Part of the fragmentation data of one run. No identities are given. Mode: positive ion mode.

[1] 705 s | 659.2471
196.934 / 3 | 257.072 / 3 | 299.119 / 3 | 353.890 / 3 | 380.245 / 5 | 391.142 / 5 | 477.217 / 3 | 502.658 / 3 | 515.742 / 3 | 519.227 / 3 | 555.996 / 3 | 583.211 / 7 | 621.357 / 3 | 659.247 / 100

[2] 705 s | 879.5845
103.072 / 2 | 136.074 / 2 | 213.007 / 2 | 213.207 / 2 | 246.890 / 2 | 280.160 / 2 | 283.978 / 2 | 288.020 / 2 | 305.961 / 4 | 436.218 / 2 | 478.302 / 2 | 503.033 / 2 | 713.202 / 2 | 879.585 / 100

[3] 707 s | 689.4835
129.100 / 2 | 184.062 / 4 | 299.996 / 2 | 304.908 / 2 | 311.135 / 2 | 332.232 / 3 | 352.105 / 3 | 392.208 / 2 | 450.820 / 2 | 479.335 / 2 | 513.030 / 2 | 548.077 / 2 | 555.038 / 2 | 689.483 / 100

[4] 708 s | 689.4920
184.065 / 2 | 209.096 / 2 | 244.957 / 2 | 398.723 / 2 | 416.220 / 2 | 440.870 / 2 | 441.922 / 2 | 505.249 / 2 | 537.991 / 2 | 572.996 / 2 | 602.016 / 2 | 625.422 / 2 | 646.055 / 2 | 689.493 / 100

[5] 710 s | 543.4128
199.029 / 2 | 224.159 / 2 | 246.186 / 2 | 247.863 / 2 | 279.271 / 2 | 331.177 / 2 | 332.208 / 2 | 347.284 / 2 | 355.136 / 2 | 421.219 / 2 | 474.787 / 2 | 478.314 / 2 | 506.350 / 2 | 543.413 / 100

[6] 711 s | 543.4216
126.906 / 2 | 143.105 / 3 | 201.888 / 2 | 215.180 / 2 | 227.916 / 2 | 275.139 / 3 | 284.160 / 3 | 314.035 / 3 | 315.120 / 2 | 346.182 / 3 | 362.030 / 2 | 377.210 / 2 | 479.338 / 2 | 543.420 / 100

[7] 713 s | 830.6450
117.088 / 52 | 117.976 / 30 | 133.084 / 36 | 169.191 / 29 | 175.129 / 67 | 177.110 / 50 | 184.072 / 100 | 213.220 / 30 | 221.136 / 33 | 233.092 / 34 | 257.242 / 96 | 301.269 / 37 | 309.220 / 30 | 773.512 / 31

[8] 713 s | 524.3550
175.096 / 13 | 186.125 / 11 | 214.226 / 11 | 225.027 / 13 | 247.074 / 12 | 271.001 / 11 | 273.303 / 11 | 289.159 / 12 | 333.214 / 12 | 334.195 / 11 | 377.220 / 13 | 433.236 / 12 | 522.361 / 12 | 524.356 / 100

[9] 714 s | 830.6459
133.086 / 38 | 146.978 / 33 | 169.194 / 62 | 177.110 / 52 | 184.069 / 88 | 213.218 / 81 | 221.137 / 42 | 257.244 / 82 | 301.270 / 71 | 389.327 / 32 | 447.365 / 32 | 649.504 / 47 | 773.534 / 32 | 830.643 / 100

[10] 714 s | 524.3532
140.074 / 10 | 145.046 / 10 | 174.970 / 9 | 179.022 / 10 | 183.049 / 9 | 185.034 / 9 | 329.156 / 11 | 333.183 / 19 | 339.214 / 12 | 349.278 / 11 | 384.272 / 10 | 433.251 / 11 | 480.355 / 10 | 524.355 / 100

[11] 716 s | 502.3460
127.041 / 14 | 155.098 / 14 | 164.990 / 14 | 165.021 / 14 | 197.049 / 13 | 215.130 / 12 | 245.143 / 14 | 289.166 / 21 | 333.185 / 20 | 335.198 / 15 | 407.236 / 18 | 499.400 / 26 | 500.401 / 17 | 502.348 / 100

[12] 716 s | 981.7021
177.113 / 5 | 184.077 / 5 | 206.053 / 8 | 257.242 / 5 | 285.273 / 8 | 316.127 / 5 | 382.182 / 5 | 397.345 / 5 | 405.900 / 6 | 406.909 / 5 | 504.342 / 6 | 644.279 / 5 | 729.886 / 6 | 981.700 / 100

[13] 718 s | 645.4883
115.965 / 2 | 139.082 / 2 | 174.071 / 2 | 221.081 / 2 | 236.940 / 2 | 249.070 / 2 | 310.182 / 2 | 360.862 / 2 | 465.099 / 2 | 560.791 / 2 | 578.525 / 2 | 628.932 / 2 | 641.819 / 2 | 645.489 / 100

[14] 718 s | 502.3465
156.916 / 11 | 166.064 / 9 | 197.127 / 9 | 224.094 / 11 | 264.954 / 10 | 333.191 / 24 | 349.058 / 10 | 386.269 / 9 | 470.818 / 10 | 499.353 / 12 | 499.395 / 35 | 499.839 / 11 | 500.399 / 39 | 502.347 / 100

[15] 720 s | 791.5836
124.998 / 2 | 184.072 / 39 | 185.075 / 8 | 186.076 / 3 | 257.246 / 1 | 337.279 / 1 | 478.329 / 1 | 603.526 / 2 | 605.549 / 6 | 606.557 / 3 | 607.547 / 1 | 786.841 / 1 | 788.609 / 4 | 791.584 / 100

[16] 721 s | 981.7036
206.064 / 8 | 283.276 / 6 | 301.268 / 6 | 326.179 / 6 | 389.902 / 10 | 390.928 / 7 | 403.916 / 8 | 405.904 / 8 | 491.541 / 6 | 530.639 / 6 | 534.240 / 7 | 626.124 / 7 | 752.533 / 8 | 981.703 / 100

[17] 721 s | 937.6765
94.934 / 4 | 204.086 / 5 | 214.225 / 5 | 257.246 / 4 | 258.257 / 4 | 265.252 / 4 | 305.972 / 5 | 391.180 / 5 | 481.248 / 4 | 485.189 / 4 | 506.443 / 4 | 517.452 / 4 | 744.550 / 4 | 937.675 / 100

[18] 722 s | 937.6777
93.071 / 3 | 158.098 / 2 | 162.112 / 4 | 169.194 / 3 | 184.072 / 4 | 204.102 / 3 | 213.248 / 3 | 286.140 / 3 | 318.932 / 2 | 470.266 / 2 | 505.369 / 2 | 560.104 / 3 | 596.088 / 2 | 937.675 / 100

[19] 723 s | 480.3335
133.081 / 12 | 142.939 / 17 | 150.138 / 11 | 173.089 / 11 | 190.028 / 12 | 215.130 / 11 | 246.989 / 12 | 294.693 / 14 | 331.199 / 11 | 341.303 / 11 | 357.077 / 11 | 362.083 / 13 | 397.273 / 11 | 480.332 / 100

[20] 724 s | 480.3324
174.995 / 18 | 186.868 / 18 | 191.002 / 19 | 205.147 / 19 | 213.097 / 20 | 215.128 / 28 | 242.115 / 23 | 285.243 / 18 | 289.163 / 44 | 328.074 / 20 | 331.228 / 22 | 421.380 / 18 | 447.288 / 32 | 480.335 / 100

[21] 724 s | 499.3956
231.132 / 4 | 247.755 / 4 | 252.922 / 4 | 265.307 / 4 | 272.934 / 4 | 323.217 / 8 | 343.035 / 4 | 359.237 / 4 | 389.220 / 4 | 400.771 / 5 | 426.147 / 5 | 447.281 / 4 | 497.281 / 8 | 499.395 / 100

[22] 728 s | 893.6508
117.087 / 2 | 118.094 / 2 | 169.194 / 2 | 212.126 / 2 | 264.268 / 2 | 277.130 / 2 | 284.810 / 2 | 302.093 / 2 | 375.963 / 2 | 773.253 / 2 | 786.575 / 2 | 847.485 / 2 | 891.031 / 2 | 893.649 / 100

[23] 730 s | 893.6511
110.074 / 1 | 129.103 / 2 | 146.978 / 1 | 150.031 / 1 | 167.932 / 1 | 186.151 / 2 | 188.104 / 2 | 213.222 / 2 | 293.201 / 2 | 323.174 / 2 | 339.290 / 1 | 582.984 / 2 | 892.096 / 2 | 893.651 / 100

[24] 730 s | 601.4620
123.055 / 4 | 157.100 / 5 | 158.997 / 4 | 173.123 / 4 | 193.051 / 4 | 210.110 / 4 | 315.184 / 5 | 348.331 / 4 | 377.210 / 4 | 456.157 / 4 | 489.287 / 4 | 533.367 / 4 | 598.568 / 4 | 601.463 / 100

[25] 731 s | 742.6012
113.134 / 13 | 131.071 / 12 | 169.196 / 22 | 175.132 / 28 | 184.071 / 100 | 185.073 / 13 | 191.125 / 14 | 257.241 / 18 | 339.286 / 14 | 359.318 / 16 | 427.211 / 18 | 603.532 / 31 | 604.541 / 15 | 605.548 / 48

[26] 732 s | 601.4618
146.096 / 5 | 168.032 / 4 | 170.198 / 4 | 199.023 / 4 | 218.890 / 4 | 272.196 / 4 | 301.137 / 5 | 305.985 / 4 | 321.233 / 5 | 343.226 / 4 | 371.237 / 4 | 377.224 / 4 | 428.098 / 4 | 601.464 / 100

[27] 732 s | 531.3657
105.069 / 8 | 146.091 / 10 | 235.144 / 8 | 249.045 / 9 | 263.226 / 7 | 325.171 / 7 | 333.203 / 17 | 357.727 / 7 | 368.179 / 7 | 377.221 / 9 | 392.718 / 7 | 423.124 / 8 | 529.403 / 8 | 531.368 / 100

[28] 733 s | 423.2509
158.993 / 58 | 160.989 / 57 | 167.034 / 65 | 170.995 / 54 | 173.009 / 86 | 174.989 / 86 | 176.984 / 40 | 184.984 / 67 | 185.009 / 100 | 187.002 / 38 | 189.004 / 88 | 199.024 / 51 | 341.195 / 37 | 377.221 / 48

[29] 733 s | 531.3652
102.065 / 9 | 135.970 / 8 | 144.075 / 8 | 179.111 / 12 | 180.999 / 10 | 184.074 / 9 | 247.101 / 9 | 278.817 / 11 | 289.163 / 23 | 333.189 / 9 | 363.182 / 9 | 529.398 / 14 | 529.852 / 8 | 531.368 / 100

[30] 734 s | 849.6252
130.147 / 6 | 167.188 / 5 | 179.992 / 4 | 184.070 / 9 | 209.080 / 6 | 243.130 / 5 | 283.996 / 5 | 370.678 / 5 | 395.212 / 5 | 487.675 / 5 | 519.255 / 5 | 565.107 / 5 | 783.564 / 7 | 849.622 / 100

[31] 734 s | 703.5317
170.003 / 3 | 184.072 / 19 | 185.078 / 4 | 188.012 / 3 | 320.859 / 3 | 336.168 / 4 | 338.193 / 5 | 347.889 / 3 | 371.214 / 4 | 377.217 / 5 | 557.327 / 3 | 695.664 / 4 | 699.980 / 3 | 703.530 / 100

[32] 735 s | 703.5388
95.086 / 3 | 184.074 / 16 | 187.035 / 3 | 192.087 / 3 | 197.112 / 3 | 282.283 / 3 | 284.822 / 3 | 313.273 / 4 | 338.189 / 5 | 356.215 / 3 | 523.111 / 3 | 591.680 / 3 | 645.022 / 3 | 703.538 / 100

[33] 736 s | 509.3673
123.118 / 14 | 133.076 / 14 | 173.026 / 12 | 233.818 / 14 | 282.197 / 17 | 327.011 / 13 | 334.938 / 15 | 339.944 / 14 | 385.273 / 14 | 399.268 / 12 | 403.245 / 13 | 500.217 / 17 | 507.284 / 13 | 509.367 / 100

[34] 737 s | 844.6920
129.091 / 65 | 131.109 / 62 | 169.196 / 68 | 177.116 / 81 | 184.078 / 92 | 213.228 / 99 | 237.149 / 44 | 237.188 / 49 | 257.254 / 70 | 301.282 / 59 | 329.323 / 53 | 345.323 / 68 | 403.359 / 100 | 844.683 / 49

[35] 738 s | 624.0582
331.966 / 3 | 393.986 / 4 | 413.993 / 3 | 415.989 / 2 | 456.003 / 3 | 476.013 / 3 | 478.007 / 5 | 540.027 / 12 | 558.038 / 5 | 622.054 / 100

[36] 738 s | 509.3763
194.099 / 11 | 265.875 / 15 | 282.963 / 11 | 288.926 / 14 | 310.959 / 11 | 333.190 / 12 | 354.149 / 13 | 367.847 / 12 | 383.964 / 11 | 468.868 / 12 | 489.242 / 11 | 501.376 / 15 | 505.372 / 12 | 509.376 / 100

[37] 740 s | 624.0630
393.989 / 3 | 413.995 / 2 | 456.010 / 4 | 476.017 / 3 | 478.012 / 6 | 540.032 / 14 | 558.041 / 4 | 622.060 / 100 | 624.064 / 3

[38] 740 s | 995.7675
103.056 / 4 | 146.991 / 4 | 161.137 / 5 | 268.141 / 5 | 286.299 / 5 | 311.168 / 4 | 329.153 / 5 | 526.858 / 4 | 577.646 / 4 | 684.555 / 4 | 697.687 / 5 | 751.764 / 4 | 990.009 / 5 | 995.768 / 100

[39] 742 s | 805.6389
121.111 / 4 | 125.009 / 3 | 146.989 / 7 | 167.132 / 3 | 184.083 / 23 | 184.138 / 4 | 504.386 / 3 | 603.560 / 5 | 604.565 / 5 | 625.547 / 7 | 626.565 / 5 | 647.673 / 3 | 749.549 / 4 | 805.639 / 100

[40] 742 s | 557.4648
175.004 / 5 | 218.053 / 4 | 240.022 / 4 | 257.272 / 4 | 301.304 / 4 | 309.205 / 4 | 315.155 / 4 | 352.166 / 4 | 357.092 / 6 | 445.834 / 4 | 452.304 / 5 | 502.700 / 4 | 555.556 / 4 | 557.465 / 100

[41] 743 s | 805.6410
146.987 / 6 | 184.082 / 23 | 190.175 / 2 | 206.121 / 2 | 408.916 / 2 | 465.269 / 2 | 504.384 / 3 | 603.565 / 4 | 625.551 / 6 | 626.559 / 2 | 749.542 / 9 | 759.564 / 2 | 803.281 / 3 | 805.642 / 100

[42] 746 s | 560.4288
184.106 / 7 | 255.172 / 8 | 333.016 / 9 | 333.207 / 17 | 358.005 / 9 | 361.182 / 10 | 389.275 / 8 | 421.263 / 11 | 478.358 / 8 | 487.350 / 8 | 507.396 / 9 | 557.477 / 44 | 558.480 / 21 | 560.428 / 100

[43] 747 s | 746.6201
149.146 / 7 | 177.179 / 5 | 184.085 / 100 | 185.086 / 9 | 247.261 / 5 | 264.291 / 5 | 265.268 / 6 | 308.314 / 7 | 340.395 / 5 | 603.575 / 18 | 604.579 / 8 | 605.590 / 92 | 606.592 / 26 | 607.598 / 8

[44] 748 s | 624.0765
331.977 / 2 | 393.998 / 4 | 456.018 / 3 | 476.025 / 2 | 478.023 / 5 | 540.044 / 13 | 558.054 / 4 | 622.073 / 100 | 624.078 / 3

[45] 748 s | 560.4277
67.095 / 10 | 142.857 / 9 | 155.109 / 18 | 175.110 / 9 | 197.244 / 9 | 224.056 / 12 | 289.186 / 14 | 389.232 / 11 | 399.297 / 9 | 478.361 / 10 | 506.394 / 11 | 557.472 / 28 | 558.481 / 23 | 560.429 / 100

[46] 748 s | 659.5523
109.110 / 6 | 133.093 / 5 | 167.043 / 4 | 301.158 / 5 | 302.173 / 5 | 327.853 / 5 | 371.650 / 6 | 378.727 / 4 | 384.178 / 6 | 387.426 / 4 | 420.211 / 5 | 534.553 / 7 | 574.766 / 4 | 659.552 / 100

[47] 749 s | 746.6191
121.109 / 6 | 184.085 / 100 | 185.089 / 8 | 265.272 / 7 | 267.287 / 6 | 308.315 / 14 | 326.946 / 6 | 339.317 / 6 | 340.319 / 7 | 604.574 / 9 | 605.592 / 100 | 606.595 / 45 | 607.585 / 7 | 607.603 / 9

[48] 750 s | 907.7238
104.117 / 3 | 129.102 / 3 | 149.148 / 3 | 201.080 / 3 | 266.001 / 3 | 283.040 / 4 | 305.998 / 21 | 307.000 / 3 | 465.441 / 3 | 507.392 / 3 | 574.504 / 3 | 593.416 / 3 | 619.669 / 3 | 907.724 / 100

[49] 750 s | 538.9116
153.107 / 12 | 177.125 / 14 | 281.874 / 12 | 285.294 / 14 | 297.222 / 12 | 306.996 / 16 | 319.041 / 12 | 327.228 / 12 | 333.206 / 16 | 371.272 / 16 | 416.106 / 12 | 471.728 / 12 | 497.305 / 13 | 538.909 / 100

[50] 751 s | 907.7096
104.111 / 5 | 150.053 / 3 | 151.953 / 3 | 213.169 / 3 | 224.111 / 3 | 258.260 / 3 | 279.286 / 3 | 303.998 / 4 | 305.995 / 20 | 306.992 / 3 | 518.382 / 3 | 538.695 / 3 | 614.746 / 3 | 907.711 / 100

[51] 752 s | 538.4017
151.092 / 13 | 193.135 / 13 | 207.023 / 11 | 213.125 / 13 | 230.066 / 12 | 255.171 / 12 | 256.955 / 12 | 268.955 / 12 | 274.164 / 12 | 289.169 / 15 | 328.203 / 12 | 498.310 / 12 | 506.462 / 13 | 538.400 / 100

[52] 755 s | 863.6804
77.875 / 5 | 95.090 / 5 | 113.139 / 5 | 133.097 / 6 | 184.082 / 9 | 203.185 / 6 | 265.021 / 6 | 284.004 / 7 | 331.895 / 5 | 346.257 / 5 | 347.034 / 5 | 603.551 / 9 | 605.579 / 5 | 863.679 / 100

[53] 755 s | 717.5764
105.112 / 6 | 141.140 / 5 | 184.081 / 100 | 185.086 / 10 | 190.072 / 4 | 252.955 / 4 | 253.309 / 4 | 299.868 / 5 | 339.297 / 9 | 340.305 / 6 | 478.338 / 4 | 536.549 / 4 | 553.104 / 4 | 717.577 / 63

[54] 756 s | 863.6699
184.080 / 7 | 208.004 / 3 | 284.006 / 3 | 285.019 / 3 | 347.268 / 3 | 475.193 / 3 | 491.167 / 3 | 502.499 / 3 | 577.538 / 4 | 589.643 / 3 | 603.559 / 5 | 626.540 / 3 | 660.897 / 3 | 863.669 / 100

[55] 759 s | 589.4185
133.088 / 8 | 144.082 / 11 | 161.124 / 8 | 166.092 / 8 | 186.081 / 9 | 206.130 / 10 | 269.106 / 8 | 302.225 / 9 | 349.190 / 8 | 407.186 / 9 | 409.093 / 9 | 559.877 / 11 | 587.445 / 9 | 589.414 / 100

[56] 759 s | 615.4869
158.968 / 9 | 174.053 / 8 | 248.150 / 8 | 289.128 / 7 | 305.938 / 7 | 373.244 / 8 | 414.231 / 8 | 518.202 / 7 | 540.039 / 8 | 578.491 / 8 | 582.816 / 8 | 611.914 / 8 | 612.438 / 9 | 615.487 / 100

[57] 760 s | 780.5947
125.000 / 6 | 135.119 / 7 | 146.983 / 22 | 184.075 / 100 | 361.283 / 18 | 362.279 / 6 | 387.291 / 10 | 389.310 / 34 | 390.319 / 11 | 392.298 / 7 | 466.320 / 7 | 599.509 / 12 | 600.523 / 8 | 723.503 / 6

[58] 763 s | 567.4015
140.996 / 8 | 261.950 / 8 | 270.061 / 8 | 289.158 / 9 | 321.216 / 8 | 377.222 / 9 | 405.089 / 8 | 447.303 / 8 | 482.139 / 8 | 482.755 / 8 | 484.840 / 9 | 507.372 / 8 | 563.399 / 8 | 567.402 / 100

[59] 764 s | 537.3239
144.086 / 15 | 163.016 / 13 | 167.077 / 15 | 194.919 / 12 | 254.968 / 21 | 269.174 / 15 | 320.003 / 17 | 328.187 / 14 | 338.208 / 13 | 391.060 / 17 | 396.099 / 14 | 407.712 / 13 | 447.095 / 12 | 537.325 / 100

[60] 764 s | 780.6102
125.002 / 11 | 146.985 / 18 | 184.077 / 100 | 307.309 / 10 | 361.277 / 11 | 388.303 / 9 | 389.314 / 42 | 390.318 / 15 | 413.267 / 9 | 420.331 / 11 | 577.538 / 13 | 599.510 / 14 | 600.523 / 16 | 723.525 / 11

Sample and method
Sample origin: Homo sapiens
MS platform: maXis
Method: aqueous extract, maXis
Material: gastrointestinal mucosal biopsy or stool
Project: Human dataset
Tags: Human, Gastrointestinal tract
